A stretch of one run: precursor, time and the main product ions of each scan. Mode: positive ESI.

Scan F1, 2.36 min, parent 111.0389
• 99.0119 100
• 88.0217 90
• 97.0279 60
• 99.9463 52
• 100.0278 51
• 87.0055 47
• 79.0166 40
• 96.0101 28
• 105.0848 19
• 91.0261 12

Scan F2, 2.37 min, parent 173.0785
• 132.0024 100
• 173.0776 91
• 133.0873 52
• 149.9444 46
• 131.9294 40
• 142.0707 37
• 150.0491 37
• 127.9995 25

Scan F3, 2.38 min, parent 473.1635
• 393.2122 100
• 394.2142 31
• 389.2635 29
• 442.5252 29
• 146.0964 25
• 393.0420 24
• 450.1060 23
• 318.1648 22
• 395.0981 22
• 336.8459 21
• 397.2308 20
• 250.1006 20
• 384.7191 20
• 297.1140 19
• 356.1649 19
• 393.2982 19
• 291.0626 18
• 426.2670 17
• 429.2892 17
• 337.1159 17
• 294.0106 16
• 471.2516 13
• 429.1615 11
• 396.2172 8
• 245.0707 8
• 457.3089 8
• 390.2604 8
• 395.2008 3

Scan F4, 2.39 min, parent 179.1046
• 139.9650 100
• 119.0481 66
• 119.0785 57
• 150.0217 56
• 161.0614 45
• 119.9500 38
• 105.0156 5

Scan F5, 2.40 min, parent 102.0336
• 97.0245 100
• 79.0183 68
• 88.0204 63

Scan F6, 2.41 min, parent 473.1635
• 394.2138 100
• 393.2086 94
• 337.1049 53
• 395.2126 34
• 393.0892 31
• 275.1520 29
• 265.1246 28
• 393.7398 25
• 299.0738 25
• 133.0828 25
• 181.0823 22
• 209.0380 22
• 406.0516 21
• 387.9741 20
• 175.0420 20
• 261.1387 20
• 329.0649 19
• 372.2350 18
• 396.4862 16
• 367.1893 15
• 231.7317 15
• 371.2422 15
• 409.8622 12
• 257.1512 12
• 392.7464 10
• 337.8390 7
• 143.9919 6

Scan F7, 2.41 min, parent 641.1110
• 641.1096 100
• 282.0105 54
• 582.0854 53
• 258.1085 51
• 521.1533 49
• 538.2692 49
• 203.2382 46
• 295.1930 43
• 398.9642 43
• 233.0045 42
• 407.0617 42
• 457.2787 41
• 516.1003 41
• 437.2465 40
• 639.2941 39
• 480.3449 38
• 297.1790 36
• 303.0337 36
• 326.2052 36
• 239.9532 34
• 439.3067 34
• 541.1604 34
• 322.0702 34
• 499.0765 34
• 257.1384 33
• 299.1976 33
• 517.1848 32
• 625.3618 32

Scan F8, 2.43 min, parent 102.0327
• 88.0222 100
• 97.0282 67
• 79.0148 45
• 100.0316 43
• 91.0205 30
• 98.1144 10

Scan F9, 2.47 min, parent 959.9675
• 959.9787 100
• 497.5678 86
• 597.0882 79
• 515.1345 73
• 944.4327 70
• 641.1152 61
• 445.2520 60
• 807.3327 59
• 915.0582 54
• 429.0627 51
• 322.1631 50
• 345.0353 50
• 483.8589 50
• 761.2940 50
• 769.3235 50
• 905.0787 42
• 477.2652 41
• 719.4249 40
• 375.9148 38
• 959.9649 36
• 776.4033 23
• 719.3715 21
• 498.0113 14
• 374.3592 8
• 806.0566 8

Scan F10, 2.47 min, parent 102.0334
• 88.0203 100
• 97.0276 91
• 100.0379 42
• 89.0212 31
• 79.0131 30
• 84.9589 28

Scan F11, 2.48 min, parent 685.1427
• 685.1370 100
• 478.4694 35
• 565.2125 33
• 267.1616 32
• 566.1927 28
• 427.1257 27
• 457.3263 27
• 525.2938 27
• 571.2729 25
• 343.0223 24
• 440.3036 24
• 504.1172 24
• 552.1770 23
• 302.9544 22
• 585.3378 22
• 340.1659 21
• 508.1379 21
• 626.3821 21
• 445.2379 20
• 586.2255 20
• 301.0335 19
• 344.9211 19
• 389.0835 18
• 401.2232 18
• 170.9111 18
• 479.1262 18
• 606.1828 17
• 391.1606 17

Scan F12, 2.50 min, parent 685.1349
• 685.1389 100
• 565.1923 27
• 583.1991 12
• 521.1648 10
• 408.3666 10
• 573.0941 9
• 239.0873 8
• 477.1611 8
• 253.0553 8
• 478.1474 8
• 485.3514 8
• 535.9521 8
• 240.0858 7
• 415.1801 7
• 683.1028 7
• 607.0933 7
• 323.2167 7
• 491.5597 7
• 283.1068 7
• 566.2054 7
• 581.2659 7
• 213.0119 7
• 316.0585 6
• 485.1061 6
• 629.4355 6
• 403.2006 6
• 453.1819 6
• 577.6815 6

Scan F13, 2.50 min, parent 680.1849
• 583.1997 100
• 584.2076 20
• 475.3462 16
• 174.0546 15
• 585.2172 15
• 476.3320 14
• 133.0852 14
• 586.2036 13
• 246.8885 12
• 301.0162 12
• 458.3300 12
• 582.0187 12
• 376.1693 12
• 424.0599 12
• 331.2107 12
• 511.0997 12
• 335.0096 11
• 521.3347 11
• 239.0919 11
• 275.1534 10
• 233.0812 10
• 607.2108 10
• 276.8200 10
• 477.4000 10
• 481.2606 10
• 577.1703 10
• 585.1836 10
• 539.3171 10

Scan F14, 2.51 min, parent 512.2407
• 432.2766 100
• 415.2531 57
• 133.0856 50
• 416.2584 43
• 321.1043 33
• 305.0548 25
• 255.1310 24
• 221.1366 23
• 245.0863 22
• 232.0588 21
• 303.1861 21
• 461.1219 21
• 471.0716 21
• 217.0582 20
• 89.0568 19
• 285.0099 19
• 426.7599 19
• 263.0926 19
• 455.1053 19
• 319.9191 18
• 311.0563 17
• 340.2149 17
• 449.1493 17
• 486.2146 17
• 473.7106 16
• 478.8606 16
• 175.8506 15
• 223.0891 15

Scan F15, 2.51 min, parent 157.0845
• 157.0830 100
• 123.1125 23
• 95.9739 21
• 147.0544 19
• 155.1424 17

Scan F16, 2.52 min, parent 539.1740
• 539.1765 100
• 419.2253 16
• 291.1319 16
• 353.0465 14
• 498.5126 14
• 519.0084 14
• 501.2195 13
• 507.9985 12
• 487.1178 12
• 461.2412 12
• 501.0014 12
• 273.0522 12
• 383.2115 12
• 421.1967 12
• 477.1739 11
• 480.2404 11
• 164.9549 11
• 437.2383 11
• 341.1797 11
• 359.1959 11
• 221.0744 11
• 337.0977 10
• 239.1169 10
• 243.1263 10
• 251.0888 10
• 371.1810 10
• 507.4968 10
• 217.1108 10

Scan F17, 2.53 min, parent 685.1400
• 685.1409 100
• 239.1225 61
• 268.0850 46
• 352.9494 46
• 459.2197 36
• 471.1092 35
• 565.1854 34
• 262.1163 34
• 385.0457 33
• 501.1127 33
• 445.2377 32
• 441.2130 30
• 585.2361 30
• 517.1261 29
• 446.0115 28
• 240.9921 28
• 525.3047 28
• 644.3658 28
• 168.1388 27
• 367.0369 27
• 639.2488 27
• 425.0816 26
• 608.3720 26
• 243.1232 25
• 470.2336 25
• 586.3958 23
• 659.1143 23
• 270.9211 22

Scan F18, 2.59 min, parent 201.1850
• 201.1822 100
• 89.0618 53
• 117.0954 29
• 165.0903 25
• 96.0928 24
• 123.1125 22
• 89.9672 20
• 159.0945 20
• 174.8344 20
• 170.1011 19
• 83.0475 19
• 121.0872 19
• 97.9924 18
• 111.0781 17
• 115.9794 17
• 176.9727 17
• 131.9706 17
• 133.9489 17
• 103.0770 16
• 159.9660 16
• 188.1047 16
• 179.1055 15
• 179.9579 15
• 177.9792 14
• 158.9691 13
• 167.1067 12
• 181.9877 12
• 181.1573 8

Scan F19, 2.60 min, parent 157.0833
• 157.0851 100
• 116.0479 33
• 115.0755 27
• 116.0672 26
• 140.1085 23

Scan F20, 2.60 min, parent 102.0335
• 88.0215 100
• 79.0175 39
• 87.9925 36
• 84.9552 23
• 99.9981 21
• 97.0266 13
• 100.0239 7

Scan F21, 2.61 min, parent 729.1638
• 729.1660 100
• 609.2162 21
• 489.2560 12
• 629.2393 11
• 429.0792 11
• 356.9420 10
• 137.1080 10
• 521.2937 9
• 423.1166 8
• 617.3243 8
• 331.1708 8
• 490.2582 8
• 337.1014 8
• 644.3912 8
• 177.1103 7
• 727.1482 7
• 371.1696 7
• 538.1080 7
• 610.2128 7
• 706.9697 7
• 489.3054 7
• 628.2263 7
• 490.3350 7
• 726.1860 6
• 569.3089 6
• 578.1210 6
• 615.7595 6
• 164.9396 6

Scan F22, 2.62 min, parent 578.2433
• 481.2603 100
• 482.2650 21
• 483.2707 9
• 498.2553 7
• 276.0036 7
• 576.1533 6
• 530.9287 6
• 561.2247 6
• 480.8332 6
• 277.0976 6
• 517.6508 6
• 179.1134 5
• 321.1113 5
• 480.4322 5
• 497.2337 5
• 180.9513 5
• 233.0774 5
• 144.0778 5
• 345.2052 5
• 374.9749 5
• 486.3240 5
• 533.0746 5
• 540.1898 5
• 399.2741 5
• 474.5027 5
• 540.9941 5
• 150.8734 5
• 252.0632 5

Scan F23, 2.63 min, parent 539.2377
• 459.2793 100
• 133.0851 54
• 498.4933 41
• 375.1982 31
• 172.9835 30
• 337.1562 28
• 239.1380 27
• 496.3047 27
• 505.3763 26
• 480.4801 25
• 461.2774 24
• 271.0553 24
• 314.1387 24
• 518.9859 23
• 462.0102 22
• 498.9878 22
• 507.4989 22
• 460.2830 21
• 507.5506 21
• 298.1669 20
• 324.8807 20
• 459.7866 20
• 473.2822 19
• 528.0559 19
• 341.1725 18
• 221.0065 18
• 278.0352 18
• 309.1482 18

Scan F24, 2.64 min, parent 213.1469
• 213.1449 100
• 194.0429 37
• 173.1496 28
• 195.1261 27
• 167.0110 23
• 135.0440 23
• 139.0890 12

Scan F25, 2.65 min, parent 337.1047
• 291.1181 100
• 337.1024 91
• 314.1415 72
• 84.9570 55
• 236.0245 55
• 219.1367 53
• 123.1169 50
• 180.0564 47
• 301.1574 46
• 157.0299 46
• 279.0205 42
• 296.1518 42
• 313.1633 37
• 332.1483 37
• 225.0232 36
• 251.0793 36
• 280.0509 36
• 295.1604 36
• 315.1472 36
• 98.1085 35
• 288.1584 34
• 214.9922 33
• 275.1487 33
• 309.1306 31
• 316.1785 28
• 240.1288 26
• 274.1208 25
• 273.1178 24

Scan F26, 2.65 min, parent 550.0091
• 501.2050 100
• 450.7415 46
• 451.2581 41
• 404.4987 38
• 224.1503 32
• 450.2580 31
• 526.9889 30
• 303.1825 27
• 299.1769 26
• 395.4774 26
• 467.1907 26
• 89.0586 25
• 458.1042 25
• 469.7724 25
• 311.1648 24
• 288.9601 23
• 334.2166 23
• 319.9296 23
• 438.9234 23
• 319.1513 22
• 506.8162 21
• 467.0102 20
• 498.2064 18
• 348.9086 18
• 366.1956 18
• 449.9836 18
• 495.2024 17
• 424.0575 16

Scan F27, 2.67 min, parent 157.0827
• 157.0809 100
• 102.0883 92
• 104.0278 91

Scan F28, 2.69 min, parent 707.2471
• 547.3296 100
• 548.3377 67
• 382.9195 60
• 309.1899 55
• 133.0831 50
• 371.2382 49
• 177.1286 48
• 540.0599 45
• 221.1275 44
• 119.0719 43
• 627.2968 43
• 89.0575 40
• 450.0466 38
• 694.1251 38
• 267.1644 37
• 408.9689 37
• 513.3757 37
• 613.3539 36
• 278.2040 36
• 337.2106 36
• 339.2141 34
• 467.4311 33
• 265.1584 33
• 661.3921 31
• 436.2076 30
• 592.2252 30
• 614.8318 29
• 539.6534 28

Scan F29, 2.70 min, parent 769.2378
• 671.2505 100
• 672.2560 29
• 673.2607 26
• 751.2175 24
• 533.2926 17
• 653.2357 15
• 313.2089 14
• 370.2162 14
• 587.6862 12
• 767.1807 12
• 365.1500 12
• 497.2215 12
• 502.8628 12
• 277.1023 12
• 287.1414 12
• 552.3302 12
• 649.2191 11
• 651.3381 11
• 239.1377 11
• 571.3290 11
• 643.1901 11
• 233.0742 10
• 654.2385 10
• 388.2245 10
• 513.1866 10
• 609.2742 10
• 688.5685 9
• 357.1897 9

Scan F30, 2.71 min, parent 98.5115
• 87.0050 100
• 90.5242 89
• 88.0204 86

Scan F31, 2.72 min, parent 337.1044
• 337.1036 100
• 142.9869 25
• 281.1252 25
• 292.1362 25
• 314.1412 23
• 184.8631 22
• 237.0825 21
• 174.9736 20
• 268.9971 19
• 271.0945 19
• 315.1471 19
• 313.2090 18
• 229.1695 17
• 312.1439 17
• 294.1162 15
• 319.2898 14
• 266.2490 13
• 200.0707 12
• 291.1304 12
• 321.1504 12
• 275.1718 11
• 257.1352 6

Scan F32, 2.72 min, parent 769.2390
• 671.2563 100
• 672.2484 60
• 653.2498 39
• 767.1649 28
• 414.1476 28
• 522.2834 26
• 258.1499 24
• 455.2916 23
• 608.3278 22
• 239.1306 22
• 545.2284 22
• 767.4055 20
• 552.3118 19
• 295.0921 19
• 509.3031 19
• 523.4062 18
• 648.2169 18
• 730.4563 18
• 721.2974 18
• 405.0867 18
• 533.3223 18
• 687.2164 18
• 565.1828 17
• 467.3152 16
• 345.1017 16
• 420.2221 16
• 608.3768 16
• 673.2502 16

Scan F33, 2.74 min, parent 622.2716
• 525.2868 100
• 526.2931 28
• 245.9305 13
• 189.0411 12
• 470.0916 12
• 284.1379 12
• 287.9406 12
• 297.1895 12
• 539.2662 12
• 252.0853 11
• 497.7053 11
• 520.3229 11
• 420.1979 11
• 530.1687 11
• 478.2299 10
• 527.2977 10
• 243.9437 9
• 600.1481 9
• 536.3203 9
• 233.0714 8
• 330.9394 8
• 565.1973 8
• 230.9215 8
• 451.1696 8
• 481.2082 8
• 340.2185 7
• 423.2516 7
• 470.9152 7

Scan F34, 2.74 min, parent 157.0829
• 157.0824 100
• 141.0963 68
• 131.9843 62
• 95.0859 38
• 98.0396 21

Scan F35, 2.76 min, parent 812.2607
• 715.2773 100
• 716.2814 37
• 717.2788 32
• 697.2593 13
• 614.3437 13
• 277.0911 11
• 615.3546 10
• 706.2190 10
• 596.3474 10
• 733.6352 9
• 391.1917 8
• 508.2942 8
• 208.0532 8
• 233.0712 8
• 573.9172 8
• 595.3306 8
• 719.1580 7
• 711.1038 7
• 364.0380 7
• 568.2543 7
• 682.1674 7
• 315.7686 7
• 653.2831 7
• 445.2392 6
• 611.2908 6
• 791.2859 6
• 353.0203 6
• 483.2904 6

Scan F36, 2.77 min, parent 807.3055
• 613.3397 100
• 693.2921 39
• 614.3409 28
• 709.2623 26
• 715.2740 16
• 694.2909 16
• 339.2180 16
• 249.0516 14
• 613.4330 14
• 710.3236 11
• 227.1276 11
• 496.7918 10
• 400.8724 9
• 615.3392 9
• 557.4396 9
• 522.3743 9
• 717.3943 8
• 710.2529 8
• 710.3988 8
• 340.8089 8
• 568.4344 8
• 705.3634 8
• 711.2563 8
• 265.8825 8
• 695.2939 8
• 713.3055 8
• 638.4498 8
• 609.3798 7

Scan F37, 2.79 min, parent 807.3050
• 613.3377 100
• 709.2682 22
• 614.3439 22
• 715.2831 19
• 615.3499 18
• 710.3062 15
• 134.0893 14
• 611.2981 14
• 221.1366 13
• 710.2466 13
• 534.3284 13
• 473.1179 12
• 245.0116 12
• 452.7586 12
• 522.2382 12
• 458.0617 12
• 693.3003 11
• 753.2957 11
• 609.3827 11
• 805.4922 10
• 805.2496 10
• 645.2645 10
• 694.2901 10
• 523.2382 10
• 465.8382 9
• 789.2158 9
• 257.9425 9
• 711.3192 9

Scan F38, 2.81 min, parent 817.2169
• 817.2126 100
• 697.2642 35
• 319.0273 34
• 603.3617 32
• 390.8421 28
• 263.9414 27
• 584.2223 27
• 609.2015 25
• 698.3330 24
• 356.0301 24
• 535.0137 24
• 353.2224 23
• 538.7079 23
• 357.2240 21
• 421.0420 21
• 625.3077 21
• 164.9244 20
• 524.0300 20
• 613.3105 20
• 617.7643 20
• 696.2070 20
• 716.2710 20
• 417.0822 19
• 591.3314 19
• 422.9001 19
• 657.3594 19
• 433.1122 18
• 683.3628 18

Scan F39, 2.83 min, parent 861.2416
• 861.2430 100
• 741.2939 36
• 621.3468 12
• 175.0948 11
• 742.2978 11
• 466.1519 9
• 622.3535 9
• 302.9579 9
• 283.1136 8
• 846.2532 7
• 424.0826 7
• 433.1371 7
• 533.2921 7
• 801.3287 7
• 265.0990 6
• 523.2796 6
• 743.2847 6
• 760.3149 6
• 791.3261 6
• 288.0150 6
• 364.9911 6
• 619.6436 6
• 638.3415 6
• 317.0208 6
• 653.2586 6
• 697.2507 6
• 719.9268 6
• 744.3040 6

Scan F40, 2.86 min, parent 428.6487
• 340.1796 100
• 165.1671 61
• 340.2090 53
• 267.2234 51
• 313.1953 51
• 337.7042 48
• 106.0450 47
• 388.1429 46
• 97.1010 45
• 379.2566 45
• 364.8468 44
• 133.0853 42
• 349.1950 42
• 411.1274 41
• 391.6523 41
• 338.1939 40
• 338.6950 38
• 325.0673 38
• 349.1170 38
• 293.1661 35
• 301.1439 35
• 387.1096 34
• 275.1589 33
• 290.9612 33
• 329.7003 33
• 395.1814 33
• 176.9702 32
• 287.0947 32

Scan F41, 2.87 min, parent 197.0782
• 197.0815 100
• 140.9475 23
• 153.0718 23
• 175.9587 19
• 87.0458 18
• 135.1758 17
• 179.0842 14
• 121.0653 14
• 195.0274 14
• 87.1163 5
• 173.0646 4

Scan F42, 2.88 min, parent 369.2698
• 196.1301 100
• 318.6660 38
• 197.1317 26
• 303.1500 23
• 215.0944 23
• 196.1785 20
• 198.1353 18
• 303.1887 18
• 355.2465 17
• 318.1614 16
• 323.1488 16
• 227.0378 15
• 257.1354 15
• 259.9580 15
• 196.0560 14
• 237.0673 13
• 313.0475 13
• 246.9604 13
• 272.9965 12
• 259.1381 12
• 344.1018 11
• 197.0804 11
• 276.1490 11
• 300.1579 10
• 197.1906 6

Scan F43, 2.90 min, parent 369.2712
• 196.1310 100
• 197.0764 16
• 197.1330 13
• 345.1534 10
• 148.1702 10
• 193.0694 10
• 303.1860 9
• 170.0777 9
• 303.1479 8
• 189.0984 8
• 275.1602 8
• 353.1212 8
• 195.0578 8
• 133.0897 7
• 189.0410 7
• 268.9222 6
• 268.0687 6
• 309.1097 5
• 345.2125 5
• 275.2609 5
• 277.0482 5
• 342.1977 5
• 360.2435 5
• 198.1296 4
• 318.6685 4
• 333.6790 4
• 333.2688 4
• 103.9426 2

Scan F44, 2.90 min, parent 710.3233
• 613.3411 100
• 615.3352 54
• 306.7863 35
• 196.1366 31
• 526.0887 31
• 257.1391 29
• 614.3365 29
• 461.0705 25
• 225.9337 23
• 260.0284 23
• 361.0590 23
• 233.0622 21
• 389.0753 21
• 459.1089 20
• 476.8135 20
• 551.9849 20
• 502.2526 19
• 695.2783 19
• 211.0953 18
• 278.0849 18
• 396.1261 18
• 299.1495 18
• 359.2405 18
• 630.2883 18
• 300.2060 17
• 313.2021 17
• 447.0869 15
• 480.7633 15

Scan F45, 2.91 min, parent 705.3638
• 608.3870 100
• 613.3428 65
• 626.8841 47
• 655.3224 47
• 650.3192 46
• 174.1463 42
• 257.1427 42
• 547.3577 39
• 219.8878 38
• 609.3826 37
• 606.2752 36
• 633.2214 36
• 589.0513 35
• 507.3221 35
• 221.1395 34
• 479.2780 34
• 591.3745 34
• 281.1732 33
• 703.4008 31
• 642.6109 29
• 144.0802 28
• 275.0531 28
• 406.0877 28
• 493.2137 27
• 483.2949 25
• 171.9678 24
• 282.9026 24
• 480.7677 24

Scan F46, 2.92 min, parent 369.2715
• 196.1303 100
• 196.1644 31
• 147.0760 27
• 309.1935 25
• 367.1397 25
• 197.1346 24
• 277.1937 23
• 257.1798 21
• 197.0788 21
• 303.1811 21
• 285.1843 20
• 310.0471 19
• 324.1858 19
• 367.2191 19
• 238.9749 19
• 348.1663 18
• 293.1692 18
• 264.9692 16
• 285.0466 15
• 355.0814 15
• 321.2109 13
• 341.2127 12
• 177.1049 9
• 176.9779 6

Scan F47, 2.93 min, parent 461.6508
• 362.1880 100
• 413.1559 57
• 413.6598 28
• 362.6890 27
• 363.1949 22
• 410.6510 20
• 269.0395 14
• 349.2280 14
• 279.1267 13
• 257.0045 13
• 379.6782 13
• 414.1531 13
• 414.6575 13
• 164.9140 12
• 422.6872 12
• 389.3026 11
• 223.0177 10
• 389.0869 10
• 160.9857 10
• 363.6929 10
• 449.1026 10
• 317.1832 10
• 366.1272 10
• 381.1905 10
• 411.1470 9
• 272.9963 9
• 133.0851 9
• 321.1290 9

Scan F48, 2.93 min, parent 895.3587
• 701.3915 100
• 702.3922 44
• 797.3076 33
• 798.3790 23
• 781.3554 22
• 391.1562 22
• 803.3256 17
• 686.0776 17
• 694.9374 16
• 680.4186 15
• 797.3876 14
• 825.4807 14
• 703.3961 14
• 737.0314 14
• 630.2832 14
• 455.2025 13
• 473.9397 13
• 508.7784 13
• 798.4507 13
• 233.0712 13
• 653.0342 13
• 745.9907 13
• 420.9029 12
• 473.0701 12
• 861.3261 11
• 658.2161 11
• 795.4072 11
• 565.0457 11

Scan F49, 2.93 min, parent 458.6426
• 362.1920 100
• 410.1484 73
• 359.7118 38
• 360.2100 28
• 400.6783 27
• 362.6940 27
• 411.1530 23
• 413.6652 21
• 233.0812 19
• 415.2730 19
• 360.7106 18
• 351.2520 17
• 189.1039 16
• 177.1155 15
• 351.7067 15
• 387.1091 15
• 268.1012 14
• 219.0748 14
• 358.2539 14
• 399.1786 14
• 403.1524 14
• 166.0879 13
• 359.1801 13
• 370.7061 13
• 189.0519 12
• 251.0761 12
• 306.1319 12
• 362.2574 12

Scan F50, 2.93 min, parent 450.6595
• 410.1539 100
• 362.1935 84
• 257.1384 83
• 327.7967 67
• 359.7133 65
• 357.2424 64
• 178.9989 63
• 410.6534 59
• 413.1622 59
• 362.6927 58
• 266.1711 56
• 403.7354 55
• 222.1428 54
• 443.1861 53
• 276.1620 52
• 400.6854 47
• 402.1671 47
• 265.1537 43
• 360.2206 43
• 374.7438 43
• 166.0905 41
• 404.2349 38
• 239.1378 37
• 350.1723 37
• 411.2801 37
• 359.6815 34
• 431.2313 32
• 89.0567 31

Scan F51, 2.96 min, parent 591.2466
• 494.2608 100
• 491.7912 50
• 465.1561 45
• 455.1135 42
• 492.3002 42
• 229.1394 41
• 545.7625 40
• 491.8239 40
• 511.8322 39
• 338.1021 37
• 546.3339 37
• 492.7854 36
• 495.2643 36
• 365.2110 35
• 545.2408 35
• 225.0471 34
• 276.1587 33
• 473.0486 33
• 545.4420 33
• 253.0899 32
• 484.7687 31
• 551.4152 31
• 496.3710 31
• 240.1133 30
• 422.2336 30
• 527.2885 30
• 193.0638 30
• 337.1086 30

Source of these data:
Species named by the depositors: Homo sapiens
Acquired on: maXis
Preparation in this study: Products extracted in 50:50 ethanol/water, dried, resuspended with internal standards (fluconazole, amitriptyline); UPLC C18 column, maXis Q-TOF, positive ESI, data-dependent MS/MS, m/z 80-2000.
Method: UPLC-Q-TOF maXis positive mode
Material: personal beauty product
Dataset: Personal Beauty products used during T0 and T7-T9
